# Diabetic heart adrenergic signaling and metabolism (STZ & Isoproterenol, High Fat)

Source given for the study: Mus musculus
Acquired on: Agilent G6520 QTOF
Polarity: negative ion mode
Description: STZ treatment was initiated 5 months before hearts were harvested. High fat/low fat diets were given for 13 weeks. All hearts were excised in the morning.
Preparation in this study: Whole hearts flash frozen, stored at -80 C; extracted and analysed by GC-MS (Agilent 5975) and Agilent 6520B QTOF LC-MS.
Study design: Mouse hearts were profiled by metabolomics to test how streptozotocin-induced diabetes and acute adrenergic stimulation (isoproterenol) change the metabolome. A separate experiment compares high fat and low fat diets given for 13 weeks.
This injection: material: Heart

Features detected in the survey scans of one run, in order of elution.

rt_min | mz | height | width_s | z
14.43 | 404.205 | 1.0e3 | 7 | -
14.43 | 360.124 | 8.6e2 | 32 | -
14.43 | 558.293 | 7.6e2 | 46 | -
14.44 | 177.025 | 8.9e2 | 7 | -
14.44 | 274.865 | 8.1e2 | 56 | -
14.44 | 391.240 | 8.0e2 | 8 | -
14.44 | 417.162 | 7.3e2 | 8 | -
14.44 | 547.275 | 7.3e2 | 9 | -
14.46 | 259.908 | 9.4e2 | 7 | -
14.46 | 375.152 | 7.4e2 | 22 | -
14.48 | 419.185 | 1.1e3 | 23 | -
14.49 | 116.955 | 1.3e3 | 12 | -
14.49 | 346.078 | 9.1e2 | 24 | -
14.49 | 261.112 | 8.6e2 | 24 | -
14.49 | 404.982 | 7.2e2 | 18 | -
14.51 | 233.031 | 1.2e3 | 10 | -
14.51 | 290.888 | 9.4e2 | 57 | -
14.53 | 275.088 | 1.1e3 | 36 | -
14.53 | 431.252 | 8.8e2 | 11 | -
14.53 | 290.054 | 8.2e2 | 22 | -
14.53 | 116.920 | 8.1e2 | 17 | -
14.53 | 464.249 | 8.0e2 | 12 | -
14.54 | 959.940 | 1.3e3 | 9 | -
14.54 | 485.237 | 1.2e3 | 11 | -
14.54 | 619.315 | 1.0e3 | 67 | -
14.54 | 312.889 | 9.9e2 | 13 | -
14.54 | 545.272 | 9.4e2 | 29 | -
14.54 | 141.003 | 9.2e2 | 6 | -
14.54 | 358.137 | 8.4e2 | 78 | -
14.54 | 392.221 | 7.4e2 | 35 | -
14.56 | 272.871 | 9.5e2 | 6 | -
14.56 | 120.027 | 9.0e2 | 24 | -
14.58 | 318.131 | 9.6e2 | 8 | -
14.58 | 1009.961 | 8.1e2 | 207 | -
14.58 | 635.183 | 7.2e2 | 52 | -
14.58 | 664.314 | 7.1e2 | 7 | -
14.58 | 609.325 | 7.0e2 | 8 | -
14.59 | 531.268 | 1.3e3 | 7 | -
14.59 | 420.217 | 8.7e2 | 18 | -
14.59 | 464.255 | 8.6e2 | 12 | -
